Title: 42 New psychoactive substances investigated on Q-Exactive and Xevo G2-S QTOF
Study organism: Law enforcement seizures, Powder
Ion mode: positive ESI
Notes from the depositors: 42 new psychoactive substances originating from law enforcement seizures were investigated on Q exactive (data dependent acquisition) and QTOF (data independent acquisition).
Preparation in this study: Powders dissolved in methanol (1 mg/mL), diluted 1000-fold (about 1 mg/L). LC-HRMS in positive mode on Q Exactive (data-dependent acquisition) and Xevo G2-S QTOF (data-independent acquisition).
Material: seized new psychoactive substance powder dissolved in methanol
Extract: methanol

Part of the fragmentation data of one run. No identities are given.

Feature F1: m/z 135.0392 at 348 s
71.0305/1.000
77.0397/0.314
79.0553/0.750
80.0357/0.402
92.1153/0.280
105.0348/0.390

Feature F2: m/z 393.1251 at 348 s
149.0253/0.117
260.1646/0.171
288.1288/0.046
288.1594/1.000
289.1628/0.150
370.1076/0.161
372.1055/0.057

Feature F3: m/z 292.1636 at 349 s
135.0441/0.430
136.0492/0.066
140.1434/0.406
141.1485/0.080
149.0233/0.202
189.0909/0.213
219.1016/0.212
290.1456/0.056
290.1750/1.000

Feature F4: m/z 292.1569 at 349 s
135.0442/0.487
136.0489/0.074
140.1452/0.470
141.1487/0.101
149.0234/0.252
189.0911/0.280
190.0970/0.082
219.1017/0.297
220.1083/0.083
290.1458/0.053
290.1751/1.000

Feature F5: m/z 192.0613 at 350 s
59.0500/0.109
82.0144/0.045
86.9942/0.064
100.0248/0.135
105.0036/0.074
110.0089/0.129
118.0350/0.049
128.0193/1.000
129.0220/0.158
130.0167/0.125
146.0298/0.233
151.0353/0.069

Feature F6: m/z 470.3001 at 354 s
84.0814/1.000
85.0853/0.060
92.1176/0.052
399.2274/0.296
400.2352/0.118
470.2998/0.289

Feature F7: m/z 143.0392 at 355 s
62.9298/0.130
79.0185/0.126
88.0237/0.127
103.9572/0.072
121.9663/1.000

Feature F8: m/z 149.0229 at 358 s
64.9281/0.218
73.0657/0.073
89.0603/0.257
100.0248/0.196
105.0037/0.095
105.9555/0.053
110.0105/0.058
118.0365/0.058
123.9646/1.000
124.9693/0.063
128.0194/0.357
146.0298/0.075
146.9804/0.078
149.0236/0.174

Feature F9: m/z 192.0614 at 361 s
59.0500/0.106
82.0144/0.048
86.9943/0.076
100.0248/0.153
105.0037/0.072
110.0090/0.122
118.0352/0.045
128.0194/1.000
129.0222/0.146
130.0168/0.105
146.0298/0.214
147.0311/0.044
151.0355/0.078

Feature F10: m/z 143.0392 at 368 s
62.9299/0.144
79.0186/0.101
88.0237/0.113
103.9572/0.076
121.9664/1.000

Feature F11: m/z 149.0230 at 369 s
59.0504/0.045
64.9281/0.227
73.0655/0.074
89.0603/0.249
100.0248/0.167
105.0038/0.071
105.9553/0.063
123.9646/1.000
124.9693/0.049
128.0194/0.341
134.0619/0.047
146.0317/0.084
146.9823/0.062
149.0236/0.154

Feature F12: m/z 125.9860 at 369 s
81.0713/0.113
84.9612/0.189
106.0666/0.047
124.0407/0.061
124.0777/0.238
124.0887/1.000

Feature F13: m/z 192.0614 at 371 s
59.0500/0.107
82.0143/0.054
86.9942/0.071
100.0247/0.162
105.0036/0.068
110.0089/0.125
118.0351/0.048
128.0193/1.000
129.0220/0.168
130.0183/0.111
146.0297/0.219
147.0307/0.043
151.0354/0.078

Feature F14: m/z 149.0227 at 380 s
64.9280/0.215
73.0657/0.063
86.9943/0.048
89.0602/0.280
100.0259/0.131
105.0036/0.080
105.9555/0.052
118.0366/0.042
123.9645/1.000
124.9693/0.052
128.0194/0.354
146.0300/0.093
146.9822/0.057
149.0235/0.148

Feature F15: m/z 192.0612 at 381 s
59.0500/0.105
82.0144/0.064
86.9942/0.069
100.0248/0.158
105.0036/0.067
110.0089/0.113
118.0350/0.045
128.0193/1.000
129.0204/0.173
130.0167/0.108
146.0297/0.228
151.0353/0.078

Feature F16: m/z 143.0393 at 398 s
62.9299/0.136
79.0185/0.182
88.0237/0.142
103.9573/0.073
121.9664/1.000

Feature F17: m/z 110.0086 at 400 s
67.0554/0.224
69.0459/0.148
70.0663/0.162
108.0812/1.000

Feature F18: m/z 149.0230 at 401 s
64.9288/0.208
73.0663/0.040
89.0614/0.215
100.0261/0.139
105.0051/0.066
105.9556/0.050
118.0354/0.059
123.9663/1.000
124.9684/0.058
128.0213/0.372
146.0321/0.069
146.9827/0.063
149.0256/0.102

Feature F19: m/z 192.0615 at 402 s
59.0500/0.107
82.0152/0.047
86.9942/0.076
100.0248/0.153
105.0037/0.068
110.0090/0.118
118.0351/0.050
128.0194/1.000
129.0221/0.165
130.0184/0.109
146.0298/0.218
151.0354/0.078

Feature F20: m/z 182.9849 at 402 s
72.9386/0.085
84.9604/1.000
95.0867/0.043
98.9847/0.298
102.9707/0.194
113.9640/0.659
120.9824/0.076
123.0822/0.088
125.9877/0.099
127.0156/0.160
131.9745/0.198
141.9606/0.117
143.9970/0.222
159.9714/0.152

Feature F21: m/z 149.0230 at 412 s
64.9281/0.229
73.0663/0.041
86.9942/0.041
89.0603/0.252
100.0249/0.140
105.0048/0.086
105.9555/0.050
118.0353/0.059
123.9646/1.000
124.9693/0.054
128.0194/0.368
146.0300/0.088
146.9803/0.069
149.0253/0.092

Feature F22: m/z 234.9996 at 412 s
51.9713/0.061
54.9478/0.053
101.0602/0.765
111.0452/0.090
152.9472/0.500
170.9577/1.000
173.0828/0.301
194.0998/0.341
217.0912/0.093
217.1099/0.430
218.8676/0.075

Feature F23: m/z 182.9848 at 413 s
72.9384/0.073
84.9603/1.000
98.9847/0.334
102.9719/0.168
113.9640/0.622
120.9819/0.063
123.0820/0.080
125.9877/0.096
127.0172/0.095
131.9744/0.237
141.9602/0.102
143.9969/0.232
159.9695/0.133
165.0925/0.043

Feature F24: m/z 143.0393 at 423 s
62.9299/0.151
79.0185/0.146
88.0237/0.128
103.9573/0.072
121.9663/1.000

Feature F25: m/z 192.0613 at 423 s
59.0500/0.099
82.0143/0.050
86.9942/0.068
100.0248/0.144
105.0037/0.073
110.0089/0.133
118.0351/0.050
128.0194/1.000
129.0221/0.160
130.0167/0.097
146.0298/0.201
151.0354/0.082

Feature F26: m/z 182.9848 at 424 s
72.9383/0.044
84.9603/1.000
98.9847/0.348
102.9718/0.177
113.9639/0.571
123.0820/0.092
125.0608/0.041
125.9874/0.079
127.0171/0.140
131.9744/0.214
141.9602/0.106
143.9988/0.176
159.9713/0.107

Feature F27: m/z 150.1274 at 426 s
68.9834/0.051
82.0152/0.116
86.9934/0.139
89.0603/1.000
100.0248/0.404
105.0036/0.230
110.0090/0.131
118.0352/0.161
128.0193/0.945
129.0222/0.092
134.0616/0.083
146.0297/0.237
148.1142/0.069
150.1277/0.961

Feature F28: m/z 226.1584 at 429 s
84.9611/0.197
90.9771/0.739
113.9654/0.152
117.9806/0.066
143.9982/0.037
158.9659/0.041
159.9711/0.108
162.0089/0.038
209.1567/0.039
226.1591/1.000

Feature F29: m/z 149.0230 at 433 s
64.9281/0.216
86.9934/0.060
89.0603/0.221
100.0249/0.129
105.0039/0.071
105.9554/0.053
110.0105/0.043
118.0365/0.054
123.9646/1.000
124.9693/0.053
128.0194/0.347
146.0298/0.066
146.9806/0.067
149.0234/0.101

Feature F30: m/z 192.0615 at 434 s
59.0500/0.100
82.0153/0.055
86.9943/0.074
100.0248/0.171
105.0037/0.076
110.0104/0.114
118.0351/0.048
128.0194/1.000
129.0222/0.156
130.0186/0.123
146.0318/0.228
151.0356/0.081

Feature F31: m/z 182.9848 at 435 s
72.9383/0.053
84.9603/1.000
98.9846/0.331
102.9706/0.207
113.9641/0.580
121.1022/0.041
123.0821/0.099
125.9878/0.095
127.0170/0.123
131.9758/0.262
141.9589/0.165
143.9968/0.213
159.9697/0.141

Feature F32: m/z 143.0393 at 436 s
62.9299/0.130
79.0185/0.136
88.0238/0.111
103.9572/0.076
121.9664/1.000

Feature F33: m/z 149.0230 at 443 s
64.9281/0.215
86.9943/0.045
89.0603/0.209
100.0249/0.113
105.0050/0.079
105.9543/0.056
118.0366/0.062
123.9646/1.000
124.9694/0.047
128.0194/0.284
146.0318/0.085
146.9822/0.067
149.0236/0.079

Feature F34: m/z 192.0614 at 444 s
59.0500/0.090
82.0145/0.063
86.9943/0.079
100.0248/0.162
105.0037/0.070
110.0103/0.129
118.0351/0.047
128.0194/1.000
129.0222/0.165
130.0186/0.123
146.0298/0.258
147.0330/0.047
151.0354/0.080

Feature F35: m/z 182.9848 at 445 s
84.9603/1.000
90.9488/0.044
95.0866/0.044
98.9847/0.388
102.9708/0.194
113.9640/0.517
123.0820/0.130
125.9880/0.101
127.0162/0.150
131.9741/0.186
141.9605/0.111
143.9968/0.184
155.0486/0.046
159.9712/0.139

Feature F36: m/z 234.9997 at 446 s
56.9080/0.055
64.0347/0.072
81.0577/0.065
101.0602/0.555
111.0455/0.096
152.9493/0.449
155.0721/0.127
170.9577/1.000
173.0826/0.140
193.0389/0.064
194.0987/0.139
217.1104/0.408

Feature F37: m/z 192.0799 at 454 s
59.0500/0.092
82.0145/0.056
86.9933/0.082
100.0249/0.164
105.0036/0.077
110.0090/0.138
118.0354/0.044
128.0194/1.000
129.0205/0.171
130.0168/0.115
146.0298/0.200
151.0353/0.087
192.0808/0.347

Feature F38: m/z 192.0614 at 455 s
59.0500/0.106
82.0144/0.069
86.9933/0.081
100.0249/0.150
105.0037/0.068
110.0090/0.135
118.0353/0.046
128.0194/1.000
129.0204/0.172
130.0168/0.120
146.0299/0.214
151.0355/0.077

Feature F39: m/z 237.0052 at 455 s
192.0809/0.199
193.0854/0.043
194.0965/1.000
195.1000/0.190

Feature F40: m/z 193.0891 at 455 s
59.0505/0.102
82.0153/0.112
86.9941/0.069
100.0259/0.167
110.0090/0.210
128.0194/1.000
129.0224/0.237
130.0185/0.193
146.0319/0.188
151.0365/0.065
193.0871/0.215

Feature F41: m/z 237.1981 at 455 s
192.0807/0.180
193.0863/0.043
194.0965/1.000
195.0998/0.180

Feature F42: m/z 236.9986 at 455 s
192.0808/0.189
193.0855/0.047
194.0965/1.000
195.0998/0.182

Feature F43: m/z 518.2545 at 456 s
98.0525/0.040
113.0327/0.047
116.0299/0.050
192.0825/0.106
194.0966/0.452
195.1000/0.051
196.8881/0.050
237.1062/1.000
238.1073/0.081
437.7755/0.053

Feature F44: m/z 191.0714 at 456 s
82.0145/0.058
86.9933/0.065
100.0248/0.152
105.0036/0.061
110.0090/0.167
118.0350/0.043
128.0194/1.000
129.0205/0.085
146.0298/0.201
151.0352/0.065

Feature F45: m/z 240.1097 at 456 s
193.0842/0.187
194.0972/0.129
195.0998/1.000
196.1032/0.160
238.1054/0.590

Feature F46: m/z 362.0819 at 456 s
84.9613/0.259
90.9781/0.253
158.9654/0.056
268.0685/0.073
293.0645/0.178
311.0415/0.054
311.0694/0.235
321.0549/1.000
322.0589/0.217
339.0658/0.493
340.0749/0.128

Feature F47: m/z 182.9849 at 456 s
84.9603/1.000
90.9490/0.041
98.9846/0.245
102.9706/0.179
113.9639/0.438
123.0814/0.058
125.9879/0.085
127.0170/0.103
131.9742/0.211
141.9603/0.097
143.9969/0.245
159.9710/0.134

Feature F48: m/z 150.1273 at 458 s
68.9836/0.055
82.0146/0.103
86.9934/0.109
89.0603/0.729
100.0249/0.327
105.0038/0.182
107.0719/0.048
110.0102/0.084
118.0352/0.163
128.0194/0.865
129.0222/0.097
134.0601/0.091
146.0298/0.223
150.1277/1.000

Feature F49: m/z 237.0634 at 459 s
192.0807/0.171
193.0860/0.042
194.0964/1.000
195.0997/0.156

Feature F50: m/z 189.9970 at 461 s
82.0153/0.051
86.9934/0.058
100.0249/0.138
105.0038/0.056
110.0104/0.127
128.0195/1.000
146.0299/0.231
149.0234/0.056
151.0353/0.076
164.9834/0.087
166.9815/0.099

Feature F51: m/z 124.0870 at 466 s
56.9661/0.053
79.0192/0.141
84.9609/0.044
88.0239/0.130
106.0669/0.051
122.0967/0.894
124.0871/1.000

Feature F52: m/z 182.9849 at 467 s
84.9603/1.000
98.9845/0.381
102.9717/0.135
113.9640/0.506
120.9820/0.047
123.0822/0.131
125.9877/0.109
127.0170/0.135
131.9741/0.199
141.9595/0.086
143.9967/0.211
155.0483/0.053
159.9711/0.138

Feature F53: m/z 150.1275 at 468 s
68.9836/0.057
82.0154/0.062
86.9935/0.115
89.0604/0.755
100.0249/0.345
105.0037/0.186
110.0104/0.070
118.0353/0.131
128.0195/0.796
129.0224/0.065
134.0606/0.085
146.0298/0.232
148.1132/0.032
150.1279/1.000

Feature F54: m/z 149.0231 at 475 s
64.9280/0.189
73.0662/0.045
89.0603/0.211
100.0248/0.125
105.0037/0.082
105.9554/0.058
118.0366/0.043
123.9645/1.000
124.9694/0.045
128.0194/0.298
146.0298/0.085
146.9823/0.088
149.0232/0.097

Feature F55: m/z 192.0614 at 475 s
59.0500/0.093
82.0144/0.052
86.9943/0.068
100.0248/0.141
105.0037/0.078
110.0104/0.127
118.0352/0.045
128.0194/1.000
129.0221/0.154
130.0185/0.119
146.0298/0.229
147.0331/0.041
151.0352/0.086

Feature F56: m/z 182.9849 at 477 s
84.9603/1.000
95.0867/0.052
98.9847/0.360
102.9719/0.193
113.9641/0.461
120.9821/0.042
123.0817/0.047
125.0608/0.044
125.9874/0.091
127.0172/0.136
131.9745/0.183
143.9973/0.251
159.9713/0.116

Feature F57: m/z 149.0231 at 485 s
64.9281/0.206
86.9934/0.057
89.0602/0.185
100.0248/0.120
105.0038/0.069
110.0103/0.046
118.0364/0.040
123.9646/1.000
124.9692/0.046
128.0194/0.295
146.0301/0.073
146.9803/0.068
149.0232/0.098

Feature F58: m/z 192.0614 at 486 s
59.0500/0.096
82.0152/0.062
86.9942/0.071
100.0248/0.149
105.0036/0.070
110.0090/0.128
118.0351/0.050
128.0194/1.000
129.0221/0.161
130.0168/0.105
146.0298/0.228
151.0353/0.079

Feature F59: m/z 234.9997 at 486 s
59.0504/0.043
87.0454/0.049
93.1128/0.044
101.0614/0.261
152.9380/0.040
152.9490/0.231
170.9576/0.520
172.9792/0.060
173.0130/0.058
173.0827/0.051
192.0834/0.172
193.0899/0.047
194.0963/1.000
217.1102/0.200

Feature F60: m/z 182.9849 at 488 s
72.9384/0.047
84.9604/1.000
95.0868/0.098
98.9846/0.354
99.0451/0.046
102.9717/0.164
113.9640/0.451
123.0815/0.075
125.9880/0.156
127.0170/0.165
131.9745/0.182
141.9604/0.110
143.9969/0.201
159.9713/0.136

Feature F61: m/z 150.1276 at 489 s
68.9836/0.057
82.0153/0.092
86.9934/0.145
89.0603/0.794
100.0248/0.381
105.0037/0.203
110.0102/0.096
118.0352/0.171
128.0194/0.889
129.0223/0.102
134.0616/0.074
146.0299/0.216
148.1138/0.057
150.1278/1.000

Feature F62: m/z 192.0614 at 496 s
59.0500/0.090
82.0145/0.055
86.9943/0.069
100.0249/0.153
105.0038/0.075
110.0091/0.123
118.0352/0.054
128.0195/1.000
129.0223/0.166
130.0186/0.119
146.0299/0.234
151.0354/0.096

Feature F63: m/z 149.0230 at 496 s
64.9281/0.191
89.0604/0.166
100.0248/0.148
105.0039/0.056
105.9554/0.058
118.0365/0.053
123.9646/1.000
124.9693/0.049
128.0196/0.267
146.0300/0.071
146.9806/0.094
149.0235/0.088

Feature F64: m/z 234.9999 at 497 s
87.0451/0.075
101.0602/0.354
152.9472/0.465
155.0728/0.051
170.9583/0.626
172.9796/0.069
173.0824/0.073
192.0832/0.180
194.0966/1.000
207.8639/0.048
217.1102/0.217

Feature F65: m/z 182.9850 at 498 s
84.9603/1.000
98.9847/0.336
102.9709/0.199
113.9641/0.424
120.9823/0.045
123.0820/0.103
125.9880/0.108
127.0170/0.112
131.9760/0.204
143.9968/0.173
159.9716/0.121

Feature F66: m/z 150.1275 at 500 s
73.0659/0.039
82.0153/0.079
86.9935/0.113
89.0603/0.637
100.0248/0.317
105.0038/0.149
110.0103/0.057
118.0352/0.137
128.0195/0.724
129.0207/0.089
134.0618/0.071
146.0318/0.171
148.1142/0.048
150.1278/1.000

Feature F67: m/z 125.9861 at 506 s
81.0712/0.049
84.9610/0.092
124.0406/0.042
124.0780/0.191
124.0871/1.000

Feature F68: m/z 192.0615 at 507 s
59.0500/0.102
82.0145/0.054
86.9943/0.078
100.0249/0.165
105.0037/0.080
110.0104/0.113
118.0353/0.050
128.0194/1.000
129.0221/0.173
130.0186/0.107
146.0298/0.226
151.0354/0.103

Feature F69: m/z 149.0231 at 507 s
64.9281/0.238
73.0661/0.045
86.9942/0.046
89.0603/0.196
100.0249/0.131
105.0038/0.072
105.9555/0.051
118.0366/0.057
123.9646/1.000
124.9683/0.060
128.0195/0.323
146.0319/0.066
146.9823/0.099
149.0254/0.064

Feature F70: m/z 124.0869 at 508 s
56.9661/0.076
79.0186/0.191
83.0614/0.042
88.0239/0.187
106.0667/0.069
122.0967/0.893
124.0872/1.000

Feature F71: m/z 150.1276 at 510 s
68.9835/0.040
82.0153/0.086
86.9943/0.100
89.0603/0.653
100.0250/0.344
105.0037/0.212
110.0103/0.067
118.0354/0.114
128.0195/0.776
129.0226/0.083
134.0604/0.087
146.0299/0.171
150.1278/1.000

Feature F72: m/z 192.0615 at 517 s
59.0500/0.094
82.0145/0.051
86.9943/0.083
100.0249/0.166
105.0037/0.082
110.0103/0.101
118.0353/0.052
128.0194/1.000
129.0204/0.140
130.0167/0.105
146.0299/0.247
151.0354/0.091

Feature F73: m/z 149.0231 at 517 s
64.9286/0.226
73.0661/0.044
86.9943/0.054
89.0612/0.202
100.0259/0.124
105.0039/0.074
105.9555/0.050
110.0105/0.048
118.0367/0.044
123.9645/1.000
128.0194/0.362
146.0318/0.079
146.9805/0.100
149.0233/0.108

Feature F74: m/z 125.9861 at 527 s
81.0711/0.052
84.9611/0.088
124.0778/0.165
124.0872/1.000

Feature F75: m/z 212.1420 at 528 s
59.0505/0.047
84.9604/0.533
87.9572/0.049
88.0765/0.238
88.9533/1.000
102.9720/0.113
106.9649/0.176
124.9756/0.041
125.9875/0.086
129.9805/0.091
143.9989/0.152
147.9900/0.225
212.1434/0.702

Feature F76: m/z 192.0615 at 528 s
59.0500/0.089
82.0153/0.047
86.9943/0.075
100.0249/0.165
105.0038/0.079
110.0091/0.129
118.0352/0.051
128.0195/1.000
129.0222/0.176
130.0186/0.112
146.0299/0.247
147.0313/0.043
151.0354/0.108

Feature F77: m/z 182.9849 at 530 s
84.9604/1.000
98.9846/0.352
102.9707/0.171
113.9640/0.382
120.9820/0.054
123.0821/0.147
125.9876/0.112
127.0169/0.123
131.9759/0.134
141.9599/0.059
143.9988/0.245
155.0483/0.047
159.9708/0.051
165.0929/0.054

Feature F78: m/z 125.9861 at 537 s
81.0712/0.049
84.9609/0.053
124.0782/0.177
124.0887/1.000

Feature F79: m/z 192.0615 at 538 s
59.0500/0.088
82.0145/0.062
86.9943/0.077
100.0249/0.163
105.0037/0.083
110.0104/0.127
118.0352/0.055
128.0195/1.000
129.0222/0.159
130.0185/0.120
146.0299/0.226
151.0352/0.091

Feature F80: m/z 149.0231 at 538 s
64.9281/0.216
86.9943/0.062
87.0455/0.045
89.0603/0.216
100.0249/0.131
105.0039/0.074
105.9542/0.066
118.0366/0.054
123.9646/1.000
124.9682/0.077
128.0195/0.339
146.0319/0.085
146.9806/0.075
149.0236/0.087

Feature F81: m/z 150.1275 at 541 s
68.9836/0.050
82.0153/0.070
86.9934/0.086
89.0603/0.535
100.0248/0.262
105.0037/0.146
110.0103/0.074
118.0353/0.100
128.0195/0.641
129.0220/0.058
134.0602/0.082
146.0299/0.183
148.1138/0.039
150.1278/1.000

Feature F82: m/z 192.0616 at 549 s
59.0501/0.076
82.0146/0.063
86.9942/0.064
100.0249/0.158
105.0037/0.081
110.0091/0.136
118.0353/0.052
128.0195/1.000
129.0222/0.157
130.0185/0.118
146.0299/0.224
151.0354/0.092

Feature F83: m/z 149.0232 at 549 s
64.9281/0.217
86.9943/0.048
89.0603/0.202
100.0260/0.096
105.0040/0.072
105.9554/0.053
123.9646/1.000
124.9684/0.065
128.0195/0.302
146.0321/0.058
146.9823/0.084
149.0236/0.064

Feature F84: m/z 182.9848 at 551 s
84.9603/1.000
98.9846/0.441
102.9706/0.191
113.9640/0.361
116.9731/0.054
123.0817/0.128
125.0607/0.061
125.9878/0.119
127.0169/0.157
131.9760/0.111
141.9598/0.041
143.9967/0.187
155.0480/0.048
165.0932/0.043

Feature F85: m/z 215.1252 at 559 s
65.0098/0.021
84.9609/0.105
88.0770/0.126
88.9535/0.034
92.9511/0.153
111.0453/0.104
143.9990/0.027
155.0716/0.063
173.0823/0.053
181.1247/0.165
199.1350/0.034
213.1631/0.036
215.1254/1.000

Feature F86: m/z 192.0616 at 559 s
59.0500/0.082
82.0153/0.059
86.9943/0.066
100.0248/0.166
105.0049/0.074
110.0104/0.134
118.0352/0.046
128.0194/1.000
129.0223/0.172
130.0186/0.110
146.0299/0.239
151.0354/0.100

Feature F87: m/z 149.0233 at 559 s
64.9281/0.242
86.9943/0.055
89.0604/0.202
100.0249/0.123
105.0037/0.088
105.9554/0.053
110.0104/0.046
118.0366/0.048
123.9646/1.000
124.9694/0.056
128.0194/0.333
146.0299/0.114
146.9805/0.105
149.0238/0.089

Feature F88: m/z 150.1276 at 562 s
68.9835/0.037
82.0147/0.068
86.9943/0.092
89.0604/0.497
100.0249/0.271
105.0038/0.135
110.0105/0.061
118.0354/0.109
123.0154/0.037
128.0195/0.596
129.0220/0.052
134.0602/0.066
146.0319/0.163
150.1279/1.000

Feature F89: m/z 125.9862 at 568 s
81.0712/0.061
84.9609/0.064
124.0406/0.044
124.0778/0.170
124.0871/1.000

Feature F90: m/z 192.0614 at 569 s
59.0501/0.083
82.0145/0.054
86.9942/0.080
100.0248/0.164
105.0037/0.078
110.0090/0.120
118.0353/0.051
128.0194/1.000
129.0205/0.151
130.0185/0.112
146.0299/0.227
151.0354/0.096

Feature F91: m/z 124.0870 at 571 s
56.9660/0.053
79.0185/0.151
88.0246/0.145
106.0667/0.047
122.0966/0.992
124.0870/1.000
